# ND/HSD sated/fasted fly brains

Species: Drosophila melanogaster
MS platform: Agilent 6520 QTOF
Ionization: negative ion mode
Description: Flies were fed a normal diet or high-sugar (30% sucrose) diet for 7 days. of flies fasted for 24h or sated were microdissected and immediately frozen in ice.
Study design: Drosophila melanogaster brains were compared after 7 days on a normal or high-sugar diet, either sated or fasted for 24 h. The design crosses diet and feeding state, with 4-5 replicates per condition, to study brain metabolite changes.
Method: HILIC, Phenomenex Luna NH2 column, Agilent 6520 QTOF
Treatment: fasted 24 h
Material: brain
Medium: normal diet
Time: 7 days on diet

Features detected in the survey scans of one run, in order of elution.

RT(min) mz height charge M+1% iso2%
12.73 258.985 1.7e3 - - -
12.73 336.902 9.7e2 - - -
12.73 358.888 9.5e2 - - -
12.73 156.986 7.6e2 - - -
12.73 824.723 6.6e2 - - -
12.73 546.824 6.4e2 - - -
12.76 176.044 1.3e3 - - -
12.76 376.904 1.1e3 - - -
12.76 302.947 1.1e3 - - -
12.76 183.006 9.5e2 - - -
12.76 556.795 8.3e2 - - -
12.76 594.789 7.3e2 - - -
12.76 247.981 6.5e2 - - -
12.79 220.941 7.4e2 - - -
12.79 326.908 7.2e2 - - -
12.79 540.823 6.7e2 - - -
12.81 222.930 1.4e3 - - -
12.81 434.863 9.9e2 - - -
12.81 354.862 8.4e2 - - -
12.81 612.796 6.8e2 - - -
12.83 238.957 9.5e2 - - -
12.83 562.802 7.8e2 - - -
12.83 320.904 7.3e2 - - -
12.84 450.829 6.8e2 - - -
12.86 440.873 9.4e2 - - -
12.88 286.903 1.6e3 - - -
12.88 217.002 8.6e2 - - -
12.88 534.815 7.8e2 - - -
12.89 262.945 1.3e3 - - -
12.89 416.841 9.1e2 - - -
12.89 506.828 8.6e2 - - -
12.89 426.950 7.6e2 - - -
12.89 534.808 7.0e2 - - -
12.91 340.987 9.3e2 - - -
12.91 285.099 6.6e2 - - -
12.93 164.972 1.4e3 - - -
12.93 257.046 7.5e2 - - -
12.93 458.831 7.1e2 - - -
12.93 292.899 6.8e2 - - -
12.94 350.869 1.5e3 - - -
12.94 158.950 6.4e2 - - -
12.96 180.947 1.1e3 - - -
12.96 178.981 7.6e2 - - -
12.98 94.981 1.4e3 - - -
12.98 230.924 1.3e3 - - -
12.98 183.005 8.0e2 - - -
12.98 199.169 7.0e2 - - -
12.98 354.862 6.9e2 - - -
12.99 328.892 8.1e2 - - -
12.99 376.901 8.0e2 - - -
13.01 177.983 1.3e3 - - -
13.03 276.942 1.9e3 - - -
13.03 254.905 8.8e2 - - -
13.03 456.839 7.7e2 - - -
13.04 235.181 8.2e2 - - -
13.06 257.047 6.5e2 - - -
13.08 238.959 1.0e3 - - -
13.08 214.935 8.3e2 - - -
13.11 216.920 7.2e2 - - -
13.13 222.925 1.0e3 - - -
13.13 354.858 7.3e2 - - -
13.14 171.139 9.7e2 - - -
13.14 280.969 9.4e2 - - -
13.14 220.944 7.0e2 - - -
13.18 176.928 1.1e3 - - -
13.18 227.200 7.5e2 - - -
13.18 162.961 6.7e2 - - -
13.19 164.971 9.9e2 - - -
13.19 174.951 8.8e2 - - -
13.19 434.940 7.3e2 - - -
13.21 984.003 6.6e2 - - -
13.22 238.901 9.8e2 - - -
13.22 344.863 7.2e2 - - -
13.26 222.929 8.5e2 - - -
13.27 310.882 1.7e3 - - -
13.27 258.927 8.3e2 - - -
13.29 314.919 7.4e2 - - -
13.31 1034.989 7.9e2 - - -
13.36 286.907 1.2e3 - - -
13.36 310.931 7.9e2 - - -
13.39 180.947 1.0e3 - - -
13.39 217.003 9.8e2 - - -
13.39 344.868 6.5e2 - - -
13.44 354.857 6.6e2 - - -
13.44 216.923 6.5e2 - - -
13.49 174.953 1.3e3 - - -
13.52 195.082 1.0e3 - - -
13.52 222.927 7.6e2 - - -
13.52 258.923 7.4e2 - - -
13.59 233.923 7.8e2 - - -
13.59 326.852 6.4e2 - - -
13.61 214.930 9.8e2 - - -
13.61 314.926 6.6e2 - - -
13.64 258.985 8.9e2 - - -
13.64 158.950 8.4e2 - - -
13.64 314.919 8.3e2 - - -
13.66 262.951 9.1e2 - - -
13.67 285.099 6.5e2 - - -
13.69 983.992 7.8e2 - - -
13.71 336.900 8.7e2 - - -
13.72 208.070 7.3e2 - - -
13.76 234.927 6.7e2 - - -
13.79 996.011 1.6e3 - - -
13.81 276.939 1.5e3 - - -
13.81 204.966 1.1e3 - - -
13.81 216.920 1.0e3 - - -
13.81 314.925 9.5e2 - - -
13.81 124.963 7.9e2 - - -
13.81 222.927 7.2e2 - - -
13.81 178.978 7.0e2 - - -
13.81 223.018 6.4e2 - - -
13.82 156.986 1.1e3 - - -
13.82 238.900 9.1e2 - - -
13.82 192.954 6.5e2 - - -
13.84 234.922 1.1e3 - - -
13.84 336.903 1.1e3 - - -
13.84 140.938 9.5e2 - - -
13.84 180.944 8.3e2 - - -
13.87 176.928 1.7e3 - - -
13.87 235.179 8.1e2 - - -
13.89 233.048 9.2e2 - - -
13.89 258.980 6.9e2 - - -
13.91 210.914 1.2e3 - - -
13.92 276.943 1.2e3 - - -
13.92 255.105 1.0e3 - - -
13.92 270.931 9.7e2 - - -
13.92 285.046 6.7e2 - - -
13.94 254.907 1.2e3 - - -
13.94 171.138 1.1e3 - - -
13.94 143.107 1.0e3 - - -
13.94 192.956 6.9e2 - - -
13.94 199.168 6.9e2 - - -
13.96 244.905 1.1e3 - - -
13.97 255.233 1.8e3 - - -
13.97 178.059 1.2e3 - - -
13.97 352.861 9.1e2 - - -
13.97 270.882 7.6e2 - - -
13.97 158.951 7.4e2 - - -
13.97 121.030 7.1e2 - - -
13.97 115.076 7.1e2 - - -
13.99 174.953 2.0e3 - - -
13.99 310.887 1.3e3 - - -
13.99 180.945 7.1e2 - - -
14.01 233.924 1.2e3 - - -
14.01 177.987 6.5e2 - - -
14.02 292.896 1.5e3 1 25 -
14.02 993.003 1.3e3 2 91 -
14.02 233.045 9.3e2 - - -
14.02 246.977 7.4e2 - - -
14.04 227.201 6.6e2 - - -
14.06 220.937 6.8e2 - - -
14.06 246.897 6.7e2 - - -
14.09 314.926 8.2e2 - - -
14.12 98.952 2.0e3 - - -
14.12 134.973 1.5e3 - - -
14.12 310.887 1.4e3 - - -
14.12 254.903 1.3e3 - - -
14.12 176.045 9.6e2 - - -
14.12 233.048 9.4e2 - - -
14.12 364.887 6.6e2 - - -
14.14 210.915 1.7e3 - - -
14.14 989.978 1.7e3 1 72 -
14.14 156.987 1.4e3 - - -
14.14 1000.940 1.3e3 - - -
14.14 217.003 1.2e3 - - -
14.14 997.966 7.5e2 2 79 -
14.14 208.067 6.8e2 - - -
14.16 220.887 9.2e2 - - -
14.16 152.938 8.3e2 - - -
14.16 352.861 7.5e2 - - -
14.16 211.062 6.7e2 - - -
14.17 174.105 8.6e2 - - -
14.17 230.916 6.9e2 - - -
14.19 990.479 1.4e3 1 36 -
14.19 977.979 6.4e2 2 96 -
14.26 986.970 7.1e2 2 106 -
14.27 975.962 1.1e3 2 94 -
14.27 984.444 6.8e2 - - -
14.29 195.085 1.5e3 - - -
14.29 249.034 7.0e2 - - -
14.32 976.964 7.4e2 2 65 -
14.32 115.076 6.5e2 - - -
14.36 294.892 7.7e2 - - -
14.36 220.891 6.5e2 - - -
14.37 983.987 9.4e2 - - -
14.42 973.972 6.8e2 2 65 -
14.44 288.906 8.1e2 - - -
14.49 951.455 1.2e3 2 72 -
14.49 195.047 7.2e2 - - -
14.49 285.096 7.1e2 - - -
14.51 270.881 1.1e3 - - -
14.54 950.953 1.3e3 1 66 -
14.54 192.955 6.5e2 - - -
14.56 214.926 9.2e2 - - -
14.57 983.999 8.1e2 - - -
14.57 230.917 6.4e2 - - -
14.59 254.959 1.9e3 - - -
14.62 254.902 8.2e2 - - -
14.64 270.931 1.0e3 - - -
14.64 211.060 7.5e2 - - -
14.66 195.084 1.5e3 - - -
14.66 338.078 9.1e2 - - -
14.67 292.893 2.0e3 - - -
14.67 176.042 8.0e2 - - -
14.67 249.032 6.8e2 - - -
14.69 310.894 1.0e3 - - -
14.69 192.951 7.2e2 - - -
14.72 294.887 6.8e2 - - -
14.74 255.233 1.3e3 - - -
14.74 270.929 8.1e2 - - -
14.76 188.937 1.6e3 - - -
14.76 177.038 6.8e2 - - -
14.77 150.939 6.7e2 - - -
14.79 176.046 7.8e2 - - -
14.79 352.865 6.7e2 - - -
14.81 156.948 1.8e3 - - -
14.84 210.918 2.0e3 - - -
14.87 171.136 7.1e2 - - -
14.89 214.921 1.0e3 - - -
14.91 337.075 8.2e2 - - -
14.91 192.954 7.7e2 - - -
14.96 217.002 1.2e3 - - -
14.96 233.046 6.5e2 - - -
15.02 214.916 8.3e2 - - -
15.04 294.890 7.1e2 - - -
15.06 352.858 7.8e2 - - -
15.11 208.068 6.4e2 - - -
15.12 131.082 1.5e3 - - -
15.16 325.018 8.2e2 - - -
15.17 171.139 7.9e2 - - -
15.17 254.899 6.7e2 - - -
15.19 212.910 8.0e2 - - -
15.19 827.222 7.1e2 - - -
15.19 333.059 7.0e2 - - -
15.21 270.932 9.8e2 - - -
15.24 396.860 6.5e2 - - -
15.29 330.897 7.3e2 - - -
15.31 270.927 9.5e2 - - -
15.31 137.035 8.9e2 - - -
15.31 233.042 8.1e2 - - -
15.32 156.987 1.2e3 - - -
15.32 196.914 8.0e2 - - -
15.34 155.947 1.9e3 - - -
15.34 247.042 9.4e2 - - -
15.36 336.898 1.9e3 - - -
15.36 364.888 1.1e3 - - -
15.36 254.956 1.0e3 - - -
15.41 247.041 9.1e2 - - -
15.44 156.946 1.6e3 - - -
15.46 370.866 8.5e2 - - -
15.46 188.901 8.0e2 - - -
15.47 288.908 1.7e3 - - -
15.47 150.939 8.7e2 - - -
15.47 274.879 8.6e2 - - -
15.47 121.029 6.7e2 - - -
15.49 176.043 9.5e2 - - -
15.49 192.954 7.7e2 - - -
15.49 1034.993 7.7e2 - - -
15.49 396.865 7.4e2 - - -
15.51 157.123 1.5e3 - - -
15.51 270.879 1.4e3 - - -
15.51 294.888 7.2e2 - - -
15.52 984.004 7.5e2 - - -
15.52 134.970 7.3e2 - - -
15.52 293.892 6.6e2 - - -
15.54 352.859 8.0e2 - - -
15.57 214.916 9.5e2 - - -
15.59 270.883 1.3e3 - - -
15.67 691.975 1.4e3 - - -
15.71 325.008 1.2e3 - - -
15.71 340.980 9.0e2 - - -
15.71 275.950 6.8e2 - - -
15.72 383.972 2.0e3 - - -
15.72 88.041 1.6e3 - - -
15.74 362.959 8.6e2 - - -
15.74 343.948 7.5e2 - - -
15.76 208.934 1.9e3 - - -
15.76 209.979 1.1e3 - - -
15.76 71.014 8.8e2 - - -
15.76 461.947 8.5e2 - - -
15.77 114.019 1.5e3 - - -
15.77 343.953 7.5e2 - - -
15.79 225.951 8.3e2 - - -
15.79 487.098 7.0e2 - - -
15.79 303.931 6.4e2 - - -
15.81 288.911 1.2e3 - - -
15.81 381.906 7.2e2 - - -
15.86 214.918 6.5e2 - - -
15.87 301.066 1.6e3 - - -
15.87 317.039 1.6e3 - - -
15.89 331.056 1.6e3 - - -
15.89 317.942 7.3e2 - - -
15.91 223.994 1.0e3 - - -
15.92 317.946 6.8e2 - - -
15.94 397.987 1.6e3 1 26 -
15.94 562.034 1.5e3 - - -
15.94 315.079 1.3e3 - - -
15.96 239.965 7.8e2 - - -
15.96 370.864 7.0e2 - - -
15.97 148.050 7.8e2 - - -
15.99 176.044 8.8e2 - - -
15.99 186.001 6.8e2 - - -
16.02 156.945 1.3e3 - - -
16.04 248.868 1.1e3 - - -
16.04 192.953 7.9e2 - - -
16.04 235.182 6.5e2 - - -
16.06 156.987 7.5e2 - - -
16.07 220.886 1.9e3 - - -
16.07 190.898 8.0e2 - - -
16.07 294.887 7.2e2 - - -
16.07 370.870 6.9e2 - - -
16.09 255.233 1.5e3 - - -
16.09 98.951 7.5e2 - - -
16.11 171.136 9.3e2 - - -
16.11 249.021 7.6e2 - - -
16.11 337.898 6.7e2 - - -
16.22 270.930 8.3e2 - - -
16.22 168.028 7.9e2 - - -
16.24 173.104 1.9e3 - - -
16.24 140.937 1.1e3 - - -
16.24 134.934 7.0e2 - - -
16.26 114.926 1.8e3 - - -
16.26 247.046 7.9e2 - - -
16.27 194.939 1.3e3 - - -
16.27 212.909 1.0e3 - - -
16.27 190.899 7.3e2 - - -
16.29 248.972 1.2e3 - - -
16.29 396.866 6.5e2 - - -
16.31 156.945 1.5e3 - - -
16.31 131.082 9.9e2 - - -
16.31 352.856 9.2e2 - - -
16.31 294.891 9.2e2 - - -
16.31 143.107 8.7e2 - - -
16.31 192.956 7.6e2 - - -
16.31 211.061 6.5e2 - - -
16.31 272.876 6.5e2 - - -
16.31 115.076 6.5e2 - - -
16.32 188.903 1.9e3 - - -
16.32 204.912 1.2e3 - - -
16.32 370.867 1.1e3 - - -
16.37 236.861 1.2e3 - - -
16.44 248.870 1.4e3 - - -
16.47 269.065 1.2e3 - - -
16.47 230.859 8.2e2 - - -
16.47 122.967 7.4e2 - - -
16.49 352.855 8.0e2 - - -
16.49 294.886 7.0e2 - - -
16.51 214.912 1.3e3 - - -
16.51 98.951 6.8e2 - - -
16.51 60.994 6.4e2 - - -
16.52 150.939 9.9e2 - - -
16.52 247.042 6.5e2 - - -
16.56 176.045 8.2e2 - - -
16.62 308.837 6.7e2 - - -
16.67 212.907 7.7e2 - - -
16.67 176.043 7.6e2 - - -
16.69 255.231 1.2e3 - - -
16.71 396.864 8.8e2 - - -
16.74 308.835 7.1e2 - - -
16.77 249.020 7.6e2 - - -
16.79 270.883 1.7e3 - - -
16.79 270.927 6.5e2 - - -
16.81 247.042 8.2e2 - - -
16.82 293.080 1.5e3 - - -
16.82 214.916 1.2e3 - - -
16.82 325.019 7.7e2 - - -
16.82 230.858 7.4e2 - - -
16.82 115.078 6.4e2 - - -
16.86 143.107 6.9e2 - - -
16.86 182.056 6.4e2 - - -
16.87 272.877 8.3e2 - - -
16.87 248.868 8.2e2 - - -
16.89 141.018 8.3e2 - - -
16.92 370.865 1.4e3 - - -
16.92 217.084 1.3e3 - - -
16.92 212.911 8.9e2 - - -
16.94 168.042 8.0e2 - - -
16.94 257.923 7.0e2 - - -
16.96 196.904 8.9e2 - - -
17.01 274.878 1.3e3 - - -
17.06 140.936 7.6e2 - - -
17.11 247.042 7.6e2 - - -
17.11 257.925 7.4e2 - - -
17.11 137.937 6.7e2 - - -
17.11 190.899 6.6e2 - - -
17.12 188.902 1.6e3 - - -
17.12 173.101 1.2e3 - - -
17.12 194.937 1.2e3 - - -
17.12 1034.990 8.1e2 - - -
17.12 337.894 6.8e2 - - -
17.16 176.047 7.1e2 - - -
17.19 1000.925 1.6e3 - - -
17.19 293.889 1.4e3 - - -
17.19 255.233 1.2e3 - - -
17.19 247.045 8.6e2 - - -
17.21 204.913 6.9e2 - - -
17.22 366.888 1.2e3 - - -
17.22 196.903 9.1e2 - - -
17.24 366.885 1.2e3 - - -
17.24 259.922 6.6e2 - - -
